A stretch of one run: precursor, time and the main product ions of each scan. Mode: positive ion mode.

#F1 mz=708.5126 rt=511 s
| mass/charge | Abund |
| :-: | :-: |
| 551.329 | 100 |
| 495.267 | 63 |
| 607.392 | 62 |
| 552.333 | 24 |
| 608.396 | 17 |
| 663.456 | 15 |
| 496.270 | 14 |
| 439.203 | 4 |
| 664.455 | 4 |
| 123.081 | 4 |

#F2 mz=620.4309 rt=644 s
| mass/charge | Abund |
| :-: | :-: |
| 620.430 | 100 |
| 226.952 | 12 |
| 334.241 | 3 |
| 352.252 | 3 |
| 158.964 | 2 |
| 227.955 | 2 |
| 123.042 | 2 |
| 226.962 | 2 |
| 197.079 | 2 |
| 161.871 | 1 |

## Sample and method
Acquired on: Q Exactive
Method: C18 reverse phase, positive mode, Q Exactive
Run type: blank
Project: Populus trees 153 microbial isolates
Tags: Populus tree, Plant-microbiome
